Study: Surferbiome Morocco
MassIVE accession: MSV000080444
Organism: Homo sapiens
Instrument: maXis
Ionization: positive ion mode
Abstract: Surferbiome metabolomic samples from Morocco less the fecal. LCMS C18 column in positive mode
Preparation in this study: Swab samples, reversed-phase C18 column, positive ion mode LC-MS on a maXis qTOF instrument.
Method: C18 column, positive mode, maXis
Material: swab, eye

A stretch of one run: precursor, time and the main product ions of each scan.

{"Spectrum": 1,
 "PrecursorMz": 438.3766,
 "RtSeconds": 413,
 "mz": [136.0675,177.1162,208.1077,239.1533,255.1346,270.0339,281.2108,315.9811,335.0659,337.1030,339.2231,391.1518,416.8064,421.3519,422.2173,422.3510,422.4297,436.2146],
 "abundance": [265,297,286,702,178,367,211,292,178,227,281,265,297,999,367,308,302,167]}

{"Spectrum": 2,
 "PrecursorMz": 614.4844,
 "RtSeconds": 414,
 "mz": [133.0891,149.0588,177.1105,203.1285,242.0574,257.0563,300.1811,317.8889,337.1044,429.2394,457.1736,531.2920,539.1880,570.2009,581.2471,597.4586,612.4606,614.4832],
 "abundance": [524,317,311,229,246,311,251,262,999,311,240,322,251,262,262,317,279,693]}

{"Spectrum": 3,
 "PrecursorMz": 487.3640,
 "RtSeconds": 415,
 "mz": [133.0861,150.0604,175.0590,181.0534,251.1374,307.2409,335.1319,365.1417,367.1271,372.0146,383.0256,401.1500,455.1273,463.3230,471.3285,472.7969,484.2764,487.3603],
 "abundance": [210,207,175,178,139,182,114,93,111,182,168,111,153,111,207,189,175,999]}

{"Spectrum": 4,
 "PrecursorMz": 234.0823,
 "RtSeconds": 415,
 "mz": [160.9985,164.9878,200.0662,211.0490,217.1451,219.1327],
 "abundance": [757,893,787,999,696,848]}

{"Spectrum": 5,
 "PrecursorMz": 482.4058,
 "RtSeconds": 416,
 "mz": [89.9217,101.0569,133.0862,245.0232,249.0378,269.1403,299.0631,322.0708,337.1078,338.1044,366.1455,437.1876,437.3456,459.2164,460.8238,465.3736,475.0909,482.4063],
 "abundance": [412,419,328,307,412,356,328,391,349,363,307,335,328,356,314,999,314,377]}

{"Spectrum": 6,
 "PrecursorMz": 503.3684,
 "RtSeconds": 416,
 "mz": [117.0917,118.8925,165.0391,175.1354,175.1591,233.1793,267.1482,285.0714,291.1615,322.0565,381.0911,399.0828,401.2220,409.0547,412.1696,434.2002,501.3359,501.3831],
 "abundance": [999,457,415,449,440,449,449,491,381,525,517,550,356,491,356,415,390,440]}

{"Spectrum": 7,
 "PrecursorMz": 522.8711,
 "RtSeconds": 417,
 "mz": [117.0941,133.0839,195.0153,209.0642,215.1435,281.1381,291.1513,317.0746,345.0701,360.9305,365.1303,382.1590,389.2654,415.1857,421.9406,437.2001,461.0841,503.3229],
 "abundance": [999,652,389,704,620,610,673,442,431,505,368,410,526,494,442,515,579,400]}

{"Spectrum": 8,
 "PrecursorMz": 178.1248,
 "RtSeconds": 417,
 "mz": [107.1324,119.0498,119.9612,171.9486,178.1248],
 "abundance": [61,258,175,204,999]}

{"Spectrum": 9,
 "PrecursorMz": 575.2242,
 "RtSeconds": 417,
 "mz": [149.0564,175.0591,205.0112,242.3018,253.0185,261.1093,277.1096,300.9256,337.1053,338.1039,339.1066,365.1414,365.1989,366.1363,367.1425,421.0915,573.4019,573.4382],
 "abundance": [196,196,192,213,171,451,192,167,531,418,259,999,213,364,251,176,188,217]}

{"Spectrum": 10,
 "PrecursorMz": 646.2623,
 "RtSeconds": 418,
 "mz": [148.8840,148.9303,149.0610,204.0674,234.0834,293.0638,303.1538,307.1609,315.1312,316.1317,316.2291,318.9177,332.1511,335.1758,336.1080,337.1091,337.1667,407.0561],
 "abundance": [168,229,678,185,168,181,215,188,370,229,226,212,198,205,188,999,212,185]}

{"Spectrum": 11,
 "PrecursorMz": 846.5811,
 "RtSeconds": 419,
 "mz": [141.0962,161.9988,203.1284,261.1772,337.1048,365.1492,405.0211,415.1083,533.9849,539.2250,633.2162,637.9318,645.8891,787.1294,790.5462,807.9896,808.0073,846.5860],
 "abundance": [337,318,470,370,437,337,364,304,443,344,318,344,364,430,450,344,304,999]}

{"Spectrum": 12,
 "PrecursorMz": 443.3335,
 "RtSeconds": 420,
 "mz": [84.0800,100.1137,160.9907,177.0130,225.2598,227.0713,233.0847,267.0566,285.0572,315.2571,360.9258,388.7338,405.3686,407.0697,407.1235,410.0687,441.2575,443.3351],
 "abundance": [286,247,354,365,326,427,309,270,230,241,258,331,247,309,393,292,275,999]}

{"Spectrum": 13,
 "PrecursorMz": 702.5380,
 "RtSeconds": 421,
 "mz": [163.0765,197.0660,270.8904,299.9981,315.2853,337.1115,343.1518,355.0736,365.1440,386.1710,389.0492,407.0547,408.0706,499.0762,567.1426,572.2856,663.2809,702.5292],
 "abundance": [999,413,396,534,422,439,439,560,749,534,853,879,551,379,405,448,456,396]}

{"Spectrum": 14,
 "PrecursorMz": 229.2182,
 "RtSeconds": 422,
 "mz": [83.0478,103.0789,105.0336,109.0728,109.0977,132.8910,149.0594,149.1095,149.1362,150.1356,152.0732,159.8175,184.9764,193.0847,211.1323,229.2153],
 "abundance": [363,337,246,311,311,208,519,149,396,285,285,344,363,78,136,999]}

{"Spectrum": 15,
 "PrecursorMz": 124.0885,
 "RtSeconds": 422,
 "mz": [83.0659,93.0259,124.0905],
 "abundance": [278,282,999]}

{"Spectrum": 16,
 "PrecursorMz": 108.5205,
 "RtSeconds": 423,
 "mz": [89.9631,98.5172,98.5330],
 "abundance": [333,999,503]}

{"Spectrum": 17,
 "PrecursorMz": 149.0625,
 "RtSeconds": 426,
 "mz": [76.0554,104.0116,104.9524,105.0351,106.0396,132.0539,135.8360,149.0630],
 "abundance": [25,58,24,236,85,55,21,999]}

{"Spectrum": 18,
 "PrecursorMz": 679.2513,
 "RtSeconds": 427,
 "mz": [233.1808,291.2426,310.1606,337.1059,338.1114,349.1611,365.1387,365.1918,366.1413,367.1448,367.1785,367.2402,368.7018,373.0237,381.1178,512.0336,548.2402,664.5316],
 "abundance": [18,17,22,652,80,18,999,50,206,67,18,21,17,18,26,22,22,18]}

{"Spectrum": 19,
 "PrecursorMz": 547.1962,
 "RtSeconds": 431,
 "mz": [140.9996,176.0205,231.1065,233.0786,234.1017,234.1291,267.0475,310.1715,311.1911,337.1071,338.1119,338.1667,339.1138,355.0295,366.1341,407.0381,493.0829,510.2770],
 "abundance": [65,69,112,139,88,83,60,79,59,999,130,74,63,73,82,87,78,58]}

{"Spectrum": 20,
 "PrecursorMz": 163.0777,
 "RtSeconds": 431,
 "mz": [98.9873,105.0357,115.0400,163.0797],
 "abundance": [41,999,310,937]}

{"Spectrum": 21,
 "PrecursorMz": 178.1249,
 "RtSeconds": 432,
 "mz": [119.0525,119.0702,122.9713,131.0007,153.9423,167.9913,172.9980,178.1265],
 "abundance": [179,98,107,192,150,163,140,999]}

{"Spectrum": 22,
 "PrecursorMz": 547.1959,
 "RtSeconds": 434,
 "mz": [117.0916,148.8478,157.1278,175.9940,234.0819,235.8841,337.1061,338.1075,339.1149,349.2698,365.2557,455.2631,503.1932,525.2339,526.9939,529.2597,543.2345,545.4111],
 "abundance": [52,77,70,59,75,58,999,172,58,58,64,55,75,64,75,52,54,52]}

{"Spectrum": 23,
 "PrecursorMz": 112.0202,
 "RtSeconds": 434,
 "mz": [97.0097,106.0160],
 "abundance": [999,882]}

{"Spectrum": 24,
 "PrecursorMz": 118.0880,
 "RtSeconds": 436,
 "mz": [117.8155,118.0906],
 "abundance": [128,999]}

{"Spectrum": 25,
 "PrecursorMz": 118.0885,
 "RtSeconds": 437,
 "mz": [82.0889,105.0440,111.0583,114.9590,118.0888],
 "abundance": [30,93,39,166,999]}

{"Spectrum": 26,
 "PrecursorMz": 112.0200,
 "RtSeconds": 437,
 "mz": [88.0054,89.0022,92.0051,98.0107,98.0678,100.0124,101.1188,106.0139,106.9822,109.0248],
 "abundance": [758,999,666,528,379,792,402,632,356,827]}

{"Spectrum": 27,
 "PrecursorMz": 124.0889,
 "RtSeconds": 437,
 "mz": [100.0363,124.0889],
 "abundance": [238,999]}

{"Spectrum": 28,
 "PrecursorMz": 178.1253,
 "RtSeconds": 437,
 "mz": [91.0542,101.9520,119.0571,130.9551,178.1247],
 "abundance": [296,279,331,230,999]}

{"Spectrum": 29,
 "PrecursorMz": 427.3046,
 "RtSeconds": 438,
 "mz": [81.0726,101.0648,161.1347,167.0522,172.0840,173.1365,193.1016,218.9826,259.1672,307.8544,349.1620,385.1214,390.0484,393.3018,400.0598,409.2807,425.3117,427.3010],
 "abundance": [472,261,322,272,261,461,400,305,244,339,255,283,239,355,328,278,344,999]}

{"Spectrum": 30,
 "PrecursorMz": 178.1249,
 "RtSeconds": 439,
 "mz": [91.0564,119.0485,125.9673,128.9520,143.1104,147.0537,178.1273],
 "abundance": [518,155,437,377,540,289,999]}

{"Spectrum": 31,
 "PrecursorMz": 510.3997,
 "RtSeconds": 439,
 "mz": [150.1383,179.0848,191.1839,197.0970,208.9777,269.0650,285.1113,307.8614,311.1311,327.1991,337.1064,353.0879,365.1417,371.1601,450.2509,465.3790,468.1318,510.4038],
 "abundance": [479,430,347,562,354,375,493,347,333,451,958,361,375,326,381,999,389,513]}

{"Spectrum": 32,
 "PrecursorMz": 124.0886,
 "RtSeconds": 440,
 "mz": [98.8963,124.0866],
 "abundance": [386,999]}

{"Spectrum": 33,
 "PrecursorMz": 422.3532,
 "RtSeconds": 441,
 "mz": [101.0627,133.0860,151.1018,166.9416,180.9875,195.1351,199.0047,205.1049,223.1156,237.0546,239.1498,293.1209,327.2744,337.1031,353.2557,365.1441,367.1931,403.2944],
 "abundance": [321,347,231,305,999,315,279,284,300,289,221,300,284,468,326,326,363,284]}

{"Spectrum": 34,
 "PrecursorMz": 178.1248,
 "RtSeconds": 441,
 "mz": [119.0505,135.0469,136.9292,153.9371,155.9364,178.1230],
 "abundance": [593,251,256,331,192,999]}

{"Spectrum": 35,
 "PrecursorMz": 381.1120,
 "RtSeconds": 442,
 "mz": [184.2177,209.0781,265.1469,270.9298,297.0173,315.1796,320.1253,322.1736,334.3024,341.2142,342.0519,345.0288,363.2522,365.2325],
 "abundance": [692,692,860,92,415,876,999,661,891,722,492,615,354,568]}

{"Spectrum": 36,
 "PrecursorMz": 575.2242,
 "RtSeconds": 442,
 "mz": [176.0703,177.1057,209.0523,233.0803,241.0500,261.1127,270.7139,305.0391,337.1058,338.1043,347.1144,365.1330,365.2097,366.9631,541.1603,569.9156,572.8997,573.3660],
 "abundance": [259,247,230,201,218,222,230,197,625,218,185,999,201,177,181,263,243,181]}

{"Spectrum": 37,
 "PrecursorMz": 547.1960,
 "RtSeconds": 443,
 "mz": [87.0458,168.9717,233.0793,250.1303,305.1608,309.2441,313.2876,337.1079,337.1638,337.2056,338.1086,338.7038,339.1210,341.0272,381.3584,410.0612,417.0423,545.4007],
 "abundance": [97,67,229,70,85,87,80,999,80,87,294,72,80,84,75,68,84,286]}

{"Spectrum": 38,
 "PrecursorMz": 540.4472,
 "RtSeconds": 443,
 "mz": [89.0622,127.1457,203.1256,227.0626,261.0619,262.0295,327.2146,333.0173,337.1083,338.1078,344.1729,392.2853,441.9046,474.3237,497.2939,510.4245,523.4164,540.4521],
 "abundance": [516,523,539,611,428,389,468,539,753,531,420,539,404,412,468,460,698,999]}

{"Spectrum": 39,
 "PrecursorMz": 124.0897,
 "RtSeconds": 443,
 "mz": [89.9461,100.0422,124.0880],
 "abundance": [227,188,999]}

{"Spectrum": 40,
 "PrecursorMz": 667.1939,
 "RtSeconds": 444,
 "mz": [99.0822,173.1260,175.1411,313.1961,325.1563,331.2422,337.1025,338.1252,350.2027,353.0786,353.1289,353.1551,354.0958,355.0689,365.1378,398.2845,493.0160,589.1909],
 "abundance": [239,198,263,247,206,214,999,251,218,849,206,239,243,222,214,206,259,198]}

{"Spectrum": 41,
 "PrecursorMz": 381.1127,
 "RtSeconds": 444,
 "mz": [189.1308,221.1913,231.1334,250.1020,251.0996,259.0296,297.1442,315.2045,320.2251,337.2165,353.1812,357.1935,358.8635,363.3206,379.2109,379.2380,379.2914,379.3580],
 "abundance": [605,863,999,605,530,621,727,560,802,484,621,711,514,711,681,711,772,514]}

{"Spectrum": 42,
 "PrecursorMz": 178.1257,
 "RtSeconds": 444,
 "mz": [91.0580,119.0498,178.1257],
 "abundance": [279,679,999]}

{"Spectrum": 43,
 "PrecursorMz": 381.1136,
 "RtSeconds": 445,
 "mz": [105.0704,115.0741,116.0592,197.0439,209.1358,217.0572,223.0132,234.0832,238.1180,269.0389,321.1329,327.2423,358.2048,378.3250,378.3637,381.1098],
 "abundance": [760,586,642,376,486,339,687,458,330,247,293,257,550,211,174,999]}

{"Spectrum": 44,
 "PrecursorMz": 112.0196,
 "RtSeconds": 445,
 "mz": [91.0106,97.0097,101.0228,102.0062,109.0294,110.0050],
 "abundance": [646,661,999,690,925,676]}

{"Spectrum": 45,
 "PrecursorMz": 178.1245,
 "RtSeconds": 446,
 "mz": [109.0729,119.0500,120.9712,126.9821,137.0804,165.0771,178.1237],
 "abundance": [190,390,82,179,168,68,999]}

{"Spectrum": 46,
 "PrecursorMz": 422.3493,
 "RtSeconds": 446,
 "mz": [123.0946,129.1009,144.0965,151.0969,152.9965,165.1691,172.1543,180.9933,195.1246,197.1359,199.1478,307.2129,337.1125,338.1150,367.1894,377.2816,377.3153,407.3164],
 "abundance": [494,443,463,659,628,463,999,906,669,577,608,587,752,608,711,773,803,556]}

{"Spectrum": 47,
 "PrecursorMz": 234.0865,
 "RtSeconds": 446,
 "mz": [105.0358,132.0766,152.9695,174.9958,177.0026,210.0595,217.1625,227.2034,231.2512,231.7442,234.0863],
 "abundance": [343,785,671,914,828,371,714,685,428,557,999]}

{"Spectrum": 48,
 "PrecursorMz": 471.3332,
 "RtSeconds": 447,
 "mz": [226.1170,251.0522,257.0721,268.2764,300.9597,331.1408,337.1062,359.2325,371.0833,371.2327,375.2265,413.1098,413.3846,419.2411,429.1486,453.2884,468.2950,471.3289],
 "abundance": [257,240,148,173,228,198,291,139,156,190,202,169,185,219,164,190,148,999]}

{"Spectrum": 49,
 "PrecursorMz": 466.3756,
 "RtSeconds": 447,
 "mz": [133.0837,151.1018,157.9910,163.8815,177.1190,211.9652,239.1539,267.1583,301.0459,305.9250,319.2333,337.1153,338.1096,367.2259,408.2596,419.1678,421.3561,466.3789],
 "abundance": [306,347,353,469,367,353,482,503,326,482,313,265,285,279,401,394,279,999]}

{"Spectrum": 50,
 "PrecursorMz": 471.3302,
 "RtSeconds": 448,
 "mz": [87.0495,132.1017,171.1438,215.1431,295.1327,301.0873,323.0877,337.1048,362.7296,403.0709,410.0771,419.2411,424.3441,431.2553,451.3690,454.3512,469.3192,471.3304],
 "abundance": [371,290,342,252,276,224,266,476,233,243,228,205,224,224,295,323,243,999]}

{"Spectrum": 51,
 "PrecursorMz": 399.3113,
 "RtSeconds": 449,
 "mz": [123.0064,179.1113,183.0837,213.1157,241.1396,259.8428,259.9998,267.0634,287.2061,299.1727,337.0938,338.0931,339.1649,341.3098,353.2409,357.1558,397.2853,399.3091],
 "abundance": [288,257,472,288,337,227,466,282,245,251,239,300,294,264,288,251,362,999]}

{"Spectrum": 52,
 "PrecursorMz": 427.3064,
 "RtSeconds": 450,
 "mz": [110.0779,114.0889,127.1121,203.1311,239.1004,243.0137,264.0443,287.9611,338.9927,344.1396,368.2513,389.0555,393.2188,407.0476,408.2436,408.8744,409.0312,427.3083],
 "abundance": [349,337,361,247,283,307,421,331,265,259,271,319,265,277,247,247,367,999]}

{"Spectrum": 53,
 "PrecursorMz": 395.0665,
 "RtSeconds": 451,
 "mz": [99.0822,151.9582,157.1227,164.0265,164.9239,181.1201,187.0316,195.1243,196.1280,308.8770,333.1876,337.1092,338.1086,338.1624,377.3213,378.3287,393.2057,393.3252],
 "abundance": [316,309,329,432,374,309,419,374,309,361,354,999,374,322,683,297,303,432]}

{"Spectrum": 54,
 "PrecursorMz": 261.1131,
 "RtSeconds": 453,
 "mz": [91.0638,102.9742,184.0993,197.1585,222.1652,226.1113,226.1562,245.1725,261.1153],
 "abundance": [322,301,236,306,344,263,360,161,999]}

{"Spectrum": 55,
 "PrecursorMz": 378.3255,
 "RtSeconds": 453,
 "mz": [89.0660,107.9714,127.1122,149.0645,156.1427,172.1363,179.0929,195.1311,219.0269,232.0865,291.1003,302.7906,333.0611,337.0978,338.1081,338.1410,361.2948,363.3134],
 "abundance": [605,482,377,526,386,447,579,999,430,315,596,543,421,333,456,447,508,438]}

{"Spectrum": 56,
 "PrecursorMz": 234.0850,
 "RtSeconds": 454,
 "mz": [101.0689,106.8980,129.9948,137.9734,162.0141,185.0175,190.0067,191.9627,215.1376,225.8842,234.0849],
 "abundance": [729,500,513,810,81,851,797,527,189,473,999]}

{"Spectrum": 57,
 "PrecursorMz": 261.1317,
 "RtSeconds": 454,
 "mz": [91.0581,113.0616,152.8468,162.1027,172.1155,202.9926,217.1570,219.1064,219.9723,237.0213,243.1753,245.2379,252.8163,261.1349],
 "abundance": [277,376,46,323,361,100,637,92,300,484,261,238,300,999]}

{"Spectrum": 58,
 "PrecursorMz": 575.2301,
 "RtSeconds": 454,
 "mz": [149.0638,160.9860,222.1208,261.1035,263.2055,264.1836,312.9925,326.1252,329.2485,337.1099,337.1621,339.1166,365.1376,366.1378,443.0549,454.3392,480.5613,573.4261],
 "abundance": [282,308,252,217,252,328,267,227,232,807,308,212,999,257,247,232,288,278]}

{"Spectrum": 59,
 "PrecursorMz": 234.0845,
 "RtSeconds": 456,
 "mz": [176.0678,189.0543,216.1299,217.1158,234.0866],
 "abundance": [509,616,196,526,999]}

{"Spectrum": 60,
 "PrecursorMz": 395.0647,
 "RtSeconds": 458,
 "mz": [149.0588,151.0799,151.1508,181.0160,194.0226,195.1235,233.0625,245.7672,247.2621,301.3325,337.1042,338.1043,377.2356,377.2704,377.3189,378.3290,379.0291,393.2231],
 "abundance": [587,570,412,368,473,648,648,430,377,298,999,561,561,368,798,412,421,315]}

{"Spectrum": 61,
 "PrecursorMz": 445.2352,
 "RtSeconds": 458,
 "mz": [101.0748,105.0338,125.0365,130.1617,132.1056,137.0945,227.0298,267.0278,276.1475,277.1823,377.0503,383.2825,385.1761,399.3088,401.2735,405.2132,443.2513,443.3315],
 "abundance": [440,440,392,464,959,456,408,527,471,480,471,400,392,480,424,496,392,999]}

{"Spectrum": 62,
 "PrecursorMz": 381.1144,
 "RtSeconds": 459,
 "mz": [149.0616,149.0831,167.1396,179.1061,209.0784,212.1651,237.0610,240.2300,252.0203,285.0772,288.2110,322.1597,323.1487,331.2206,331.2568,359.2328,362.3401,379.2033],
 "abundance": [898,579,724,709,999,999,594,550,767,680,695,579,565,984,622,709,753,637]}

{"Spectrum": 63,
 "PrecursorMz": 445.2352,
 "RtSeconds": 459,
 "mz": [132.1032,179.0716,243.1596,259.9647,260.2468,276.1640,277.1228,289.1333,294.2287,304.1964,313.2004,337.1047,341.1888,359.2742,364.3711,410.3150,413.8498,443.3380],
 "abundance": [536,309,265,256,304,256,256,285,391,241,270,265,386,256,396,299,261,999]}

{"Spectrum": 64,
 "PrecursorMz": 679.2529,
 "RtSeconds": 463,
 "mz": [110.9118,117.0910,130.1626,184.0751,243.0979,244.1683,246.8312,285.1654,291.2192,316.9119,337.1064,337.1847,338.1113,339.1071,365.1390,365.1881,366.1403,367.1463],
 "abundance": [17,28,20,18,42,21,19,18,33,17,599,17,127,38,999,36,244,39]}

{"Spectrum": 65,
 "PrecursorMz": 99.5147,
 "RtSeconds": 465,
 "mz": [79.7466,90.5069,98.0089,99.5148],
 "abundance": [271,606,457,999]}

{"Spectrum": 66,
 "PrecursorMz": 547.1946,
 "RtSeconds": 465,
 "mz": [87.0478,124.0870,157.1254,175.1354,205.0340,209.9791,220.9551,233.0813,265.1279,337.1077,338.1071,365.1343,376.2404,487.3437,527.9940,537.0028,539.5024,544.8297],
 "abundance": [116,106,102,118,124,104,108,229,110,999,357,106,146,108,116,108,116,120]}

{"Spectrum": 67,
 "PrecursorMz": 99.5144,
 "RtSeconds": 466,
 "mz": [81.5064,88.5266,98.0128,99.5152],
 "abundance": [503,259,532,999]}

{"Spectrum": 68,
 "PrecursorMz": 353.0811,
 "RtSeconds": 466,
 "mz": [95.0201,101.0439,107.0563,109.1188,127.0943,133.1251,148.0898,227.1228,245.1196,295.1502,302.0094,313.2932,314.2915,331.3033,332.3070,351.2171,351.2615,353.0802],
 "abundance": [359,282,353,341,282,288,441,323,311,341,282,899,370,394,494,476,635,999]}

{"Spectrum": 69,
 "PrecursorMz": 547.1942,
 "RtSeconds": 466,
 "mz": [87.0457,99.0804,117.0895,146.1152,149.0686,177.9270,233.0796,258.1636,302.1096,307.1646,324.2254,337.1053,338.1124,356.8972,365.1438,379.0371,408.2081,545.0757],
 "abundance": [97,83,86,80,92,103,170,85,91,92,85,999,196,83,92,106,83,89]}

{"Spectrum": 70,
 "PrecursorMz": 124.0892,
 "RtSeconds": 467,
 "mz": [115.9609,124.0885],
 "abundance": [217,999]}

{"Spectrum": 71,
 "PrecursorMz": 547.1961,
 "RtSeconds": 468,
 "mz": [115.8624,117.0951,127.0405,133.0885,163.0785,180.9599,203.1257,233.0824,295.3039,298.3450,337.1068,338.1082,387.1646,391.2115,498.4203,509.3343,545.4122,545.4841],
 "abundance": [151,153,148,104,130,132,113,226,96,102,999,338,117,96,94,128,111,117]}

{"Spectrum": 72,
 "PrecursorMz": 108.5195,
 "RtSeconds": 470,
 "mz": [87.0069,95.5119,98.0167,98.5132],
 "abundance": [999,312,119,731]}

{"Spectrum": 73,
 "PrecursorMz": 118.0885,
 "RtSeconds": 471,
 "mz": [85.5778,96.5147,118.0877],
 "abundance": [144,119,999]}

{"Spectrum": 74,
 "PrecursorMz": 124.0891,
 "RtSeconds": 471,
 "mz": [84.9610,99.8555,124.0889],
 "abundance": [105,157,999]}
